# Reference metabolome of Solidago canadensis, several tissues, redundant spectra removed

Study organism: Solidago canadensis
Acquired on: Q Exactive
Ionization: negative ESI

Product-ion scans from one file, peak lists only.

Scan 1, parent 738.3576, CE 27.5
[399.1407] 1; [61.9872] 100

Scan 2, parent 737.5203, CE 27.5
[678.5018] 26; [677.4985] 100; [659.4880] 1; [451.3304] 6; [367.2707] 1; [233.0951] 4; [225.1609] 8; [224.1772] 2; [96.9687] 1; [83.0492] 10; [81.0336] 4; [78.9581] 2; [59.0127] 11

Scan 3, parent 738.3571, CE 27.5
[399.1408] 2; [398.1395] 1; [278.2213] 1; [277.2178] 1; [61.9872] 100; [59.0127] 1

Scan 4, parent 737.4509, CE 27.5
[678.4330] 9; [677.4292] 40; [636.4218] 5; [635.4185] 22; [618.4127] 2; [617.4080] 11; [517.3572] 1; [473.3711] 3; [441.3411] 1; [209.1186] 1; [191.0557] 3; [179.0351] 1; [161.0449] 2; [161.0244] 4; [159.0303] 1; [143.0348] 1; [135.0451] 1; [133.0289] 2; [125.0242] 1; [113.0236] 6; [101.0235] 10; [99.0076] 2; [96.9593] 1; [95.0132] 1; [89.0235] 2; [87.0080] 1; [85.0285] 7; [83.0129] 3; [73.0284] 5; [71.0127] 15; [61.9872] 7; [60.0160] 1; [59.0127] 100; [57.0334] 1

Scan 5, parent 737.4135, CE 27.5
[737.4130] 100; [350.1075] 1; [279.2335] 5; [278.2219] 5; [277.2178] 52; [253.0929] 3; [247.0181] 1; [241.1073] 1; [223.0973] 1; [198.1213] 3; [197.1182] 43; [179.1075] 9; [171.1015] 1; [169.1229] 4; [161.0963] 3; [161.0447] 1; [153.1281] 1; [152.9945] 3; [151.1120] 3; [127.0754] 1; [125.0964] 1; [113.0234] 2; [101.0234] 3; [97.0647] 1; [89.0234] 3; [85.0284] 2; [78.9580] 5; [73.0283] 2; [71.0126] 5; [69.0333] 4; [61.9871] 3; [59.0126] 8

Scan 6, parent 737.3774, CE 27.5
[348.1904] 1; [347.1870] 10; [329.1763] 6; [228.1324] 2; [227.1289] 42; [210.1216] 5; [209.1182] 100; [191.1073] 1; [191.0714] 1; [191.0557] 2; [189.0917] 1; [165.1279] 3; [163.1124] 5; [123.0808] 2; [93.0336] 1; [84.0205] 2; [83.0492] 6; [81.0336] 2; [80.0257] 1; [71.0491] 2; [59.0126] 1

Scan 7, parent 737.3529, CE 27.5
[234.0985] 7; [233.0951] 100; [191.0560] 1; [96.9687] 49; [78.9580] 65; [59.0127] 2

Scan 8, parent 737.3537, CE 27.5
[503.2514] 1; [234.0983] 6; [233.0950] 100; [96.9687] 41; [78.9579] 47; [59.0127] 1

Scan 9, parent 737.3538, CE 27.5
[503.2489] 1; [234.0985] 5; [233.0950] 100; [96.9687] 41; [78.9579] 53; [59.0127] 2

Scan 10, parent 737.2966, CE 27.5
[737.2919] 1; [208.0695] 5; [207.0663] 100; [193.0483] 3; [192.0426] 38; [191.0558] 2; [178.0242] 2; [177.0190] 32; [149.0238] 3; [61.9872] 3; [59.0127] 2

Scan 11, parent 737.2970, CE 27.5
[737.2977] 33; [687.3055] 3; [527.2064] 10; [347.1876] 12; [331.1912] 3; [330.1821] 3; [329.1771] 27; [229.9298] 3; [225.1124] 4; [210.0858] 5; [209.0819] 100; [205.0869] 4; [195.0661] 19; [194.0581] 38; [191.0717] 8; [191.0558] 14; [180.0418] 6; [179.0347] 29; [176.0479] 9; [173.0452] 4; [163.0397] 8; [161.0239] 23; [151.0396] 5; [147.0451] 3; [135.0446] 3; [134.0363] 3; [123.0806] 5; [119.0492] 9; [113.0235] 3; [101.0234] 4; [96.9592] 4; [93.0335] 7; [85.0283] 4; [71.0128] 5; [61.9873] 4; [59.0127] 15

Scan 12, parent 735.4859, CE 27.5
[320.2318] 11; [319.2284] 100; [273.2232] 1; [69.0334] 2

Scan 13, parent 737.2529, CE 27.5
[358.1251] 1; [357.1198] 12; [237.0767] 1; [219.0664] 3; [196.0694] 1; [195.0661] 20; [191.0564] 1; [174.0851] 2; [173.0815] 41; [151.0759] 5; [132.0740] 3; [131.0707] 100; [125.0236] 1; [113.0600] 11; [85.0648] 12; [59.0126] 32

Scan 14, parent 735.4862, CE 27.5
[616.2051] 2; [418.2691] 10; [417.2657] 72; [336.2267] 2; [335.2237] 22; [318.2162] 11; [317.2130] 100; [301.1815] 2; [274.2266] 3; [273.2232] 26; [257.1913] 3; [191.0558] 2; [99.0442] 18; [69.0335] 2; [61.9873] 2

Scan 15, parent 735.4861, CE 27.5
[320.2321] 10; [319.2287] 100; [301.2191] 1; [277.2173] 1; [191.0560] 5; [83.0492] 3

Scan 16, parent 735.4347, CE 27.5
[676.4164] 23; [675.4133] 100; [615.3876] 2; [471.3497] 2; [289.1811] 1; [191.0553] 2; [133.0279] 1; [101.0236] 1; [96.9594] 1; [71.0126] 1; [61.9872] 7; [59.0127] 9

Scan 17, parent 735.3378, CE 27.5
[499.1249] 1; [457.2444] 3; [415.2354] 1; [327.0869] 1; [234.0983] 6; [233.0950] 100; [191.0559] 4; [177.0189] 2; [173.0452] 2; [163.0398] 1; [121.0288] 1; [119.0493] 1; [101.0234] 1; [96.9687] 43; [93.0336] 2; [78.9579] 52; [71.0127] 2; [59.0127] 13

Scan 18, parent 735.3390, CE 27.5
[527.1208] 3; [457.2460] 2; [234.0983] 5; [233.0951] 100; [191.0560] 5; [173.0451] 2; [133.0288] 1; [96.9687] 49; [93.0337] 3; [78.9580] 58; [71.0128] 1; [59.0127] 7

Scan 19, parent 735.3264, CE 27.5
[349.2032] 1; [332.1960] 5; [331.1923] 43; [205.0868] 3; [191.0714] 4; [191.0558] 1; [182.0537] 5; [181.0504] 100; [167.0299] 3; [166.0267] 81; [151.0031] 17; [125.0235] 1; [123.0078] 1; [107.0125] 1; [75.0076] 2; [61.9872] 5; [59.0127] 11

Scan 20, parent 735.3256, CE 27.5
[348.1903] 3; [347.1871] 30; [330.1797] 8; [329.1765] 100; [303.1981] 1; [300.0251] 2; [299.0211] 3; [285.1859] 2; [271.0251] 2; [221.0818] 1; [205.0869] 11; [191.0714] 12; [191.0558] 4; [189.0915] 2; [184.0693] 3; [183.0660] 73; [179.0350] 2; [173.0453] 1; [168.0423] 24; [153.0551] 5; [153.0188] 14; [150.0316] 3; [135.0448] 2; [133.0286] 1; [125.0240] 2; [123.0808] 17; [122.0366] 3; [113.0234] 1; [109.0287] 1; [96.9592] 4; [85.0285] 1; [78.9577] 2; [71.0491] 4; [71.0127] 2; [61.9872] 4; [59.0126] 43

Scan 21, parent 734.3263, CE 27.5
[69.3284] 1; [61.9872] 100

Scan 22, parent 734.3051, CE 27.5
[671.3092] 4; [415.1462] 2; [397.1359] 2; [357.1198] 11; [314.1858] 1; [313.1816] 10; [277.2174] 2; [196.0694] 4; [195.0660] 63; [151.0759] 15; [125.0237] 4; [111.0443] 2; [109.0650] 1; [81.0334] 2; [61.9872] 100; [59.0126] 1

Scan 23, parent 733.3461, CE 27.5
[349.2028] 4; [332.1956] 13; [331.1922] 100; [285.0410] 1; [284.0322] 1; [283.0255] 5; [255.0305] 3; [221.0821] 2; [206.0923] 1; [205.0869] 11; [192.0742] 1; [191.0710] 16; [180.0745] 2; [179.0710] 43; [164.0474] 20; [163.0394] 2; [161.0603] 8; [147.0402] 1; [146.0367] 28; [145.0290] 1; [135.0445] 2; [96.9592] 4; [61.9872] 2; [59.0127] 24

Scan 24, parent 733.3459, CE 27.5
[349.2029] 5; [332.1957] 12; [331.1922] 100; [221.0822] 1; [209.1184] 2; [206.0914] 1; [205.0869] 9; [192.0748] 1; [191.0711] 11; [180.0743] 2; [179.0710] 42; [165.0506] 1; [164.0475] 19; [163.1127] 2; [163.0397] 1; [161.0603] 9; [147.0810] 1; [147.0399] 1; [146.0367] 26; [61.9872] 2; [59.0127] 17

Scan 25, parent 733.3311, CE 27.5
[512.2593] 13; [511.2558] 100; [494.2483] 3; [493.2455] 23; [455.2291] 2; [331.1920] 6; [327.0886] 2; [313.1817] 8; [307.0617] 1; [233.0951] 4; [221.1545] 1; [207.1026] 2; [205.0870] 1; [191.0715] 1; [191.0560] 5; [173.0456] 1; [161.0454] 1; [127.0757] 15; [119.0342] 5; [113.0236] 6; [101.0235] 10; [97.0285] 7; [96.9686] 3; [95.0129] 1; [93.0335] 1; [89.0234] 12; [85.0284] 5; [83.0127] 1; [78.9580] 5; [73.0283] 1; [72.9921] 1; [71.0127] 15; [59.0127] 28

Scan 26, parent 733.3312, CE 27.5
[350.2063] 7; [349.2029] 64; [341.1093] 2; [332.1957] 11; [331.1924] 100; [323.0993] 3; [313.1820] 6; [305.0888] 2; [221.0658] 11; [205.0869] 12; [191.0712] 13; [191.0556] 4; [179.0559] 53; [173.0451] 2; [163.1125] 2; [161.0962] 2; [161.0452] 10; [143.0344] 6; [131.0343] 3; [127.0759] 13; [125.0238] 7; [119.0343] 16; [113.0236] 14; [101.0235] 38; [97.0285] 4; [96.9594] 2; [95.0126] 2; [93.0337] 2; [89.0234] 38; [87.0079] 3; [85.0285] 8; [73.0284] 5; [72.9921] 3; [71.0127] 35; [59.0127] 43; [58.0045] 2

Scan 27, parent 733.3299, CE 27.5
[350.2062] 10; [349.2028] 90; [337.0942] 12; [332.1953] 11; [331.1922] 100; [313.1810] 9; [311.1145] 9; [233.0949] 11; [221.0655] 9; [205.0869] 11; [193.0505] 5; [191.0712] 13; [191.0554] 18; [179.0558] 42; [173.0448] 8; [163.0396] 19; [161.0449] 10; [143.0343] 4; [134.0369] 4; [131.0341] 4; [127.0757] 12; [125.0236] 7; [119.0493] 10; [119.0343] 16; [113.0235] 14; [101.0235] 31; [97.0286] 4; [96.9687] 8; [93.0338] 5; [89.0234] 39; [87.0076] 4; [85.0284] 8; [78.9580] 9; [73.0283] 5; [71.0127] 33; [59.0126] 43

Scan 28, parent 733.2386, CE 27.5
[733.2385] 4; [711.3090] 2; [710.8093] 3; [674.2193] 2; [673.2172] 7; [647.1981] 4; [646.1930] 15; [616.2141] 5; [615.2077] 49; [614.2031] 100; [600.2150] 2; [599.2180] 8; [597.1981] 5; [584.1913] 3; [583.1849] 9; [560.1572] 2; [528.1640] 5; [527.1570] 17; [526.1506] 12; [513.1388] 6; [512.1337] 22; [511.1631] 11; [497.1546] 4; [496.1375] 8; [485.1836] 5; [474.1581] 4; [473.1839] 11; [469.1155] 3; [458.1899] 3; [457.1894] 13; [456.1779] 2; [455.1743] 9; [442.1667] 2; [317.2131] 4; [191.0558] 4; [59.0126] 11

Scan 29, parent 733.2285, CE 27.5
[500.1293] 2; [499.1259] 13; [354.0938] 2; [353.0887] 19; [349.2028] 19; [338.0972] 9; [337.0936] 93; [335.0797] 2; [332.1961] 2; [331.1924] 20; [313.1814] 2; [233.0948] 2; [221.0665] 2; [205.0874] 2; [191.0559] 36; [179.0557] 9; [179.0345] 10; [173.0452] 9; [164.0428] 5; [163.0396] 100; [161.0241] 5; [155.0344] 4; [143.0345] 2; [135.0446] 11; [127.0755] 2; [119.0495] 41; [113.0237] 2; [111.0443] 3; [101.0236] 6; [93.0334] 4; [89.0233] 7; [85.0286] 2; [78.9579] 2; [73.0284] 2; [71.0127] 7; [59.0126] 9

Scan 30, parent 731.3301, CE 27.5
[348.1903] 3; [347.1873] 26; [330.1802] 11; [329.1765] 97; [303.1989] 1; [285.1872] 2; [263.1293] 1; [245.1190] 1; [221.0822] 1; [219.1390] 1; [206.0922] 1; [205.0869] 12; [191.0710] 13; [189.0916] 2; [180.0744] 5; [179.0711] 100; [165.0509] 2; [164.0475] 38; [163.0398] 2; [161.0967] 1; [161.0603] 16; [147.0410] 2; [146.0368] 54; [145.0290] 2; [135.0448] 2; [123.0808] 19; [113.0237] 2; [101.0234] 1; [96.9591] 1; [85.0283] 1; [71.0491] 5; [71.0127] 2; [59.0126] 32
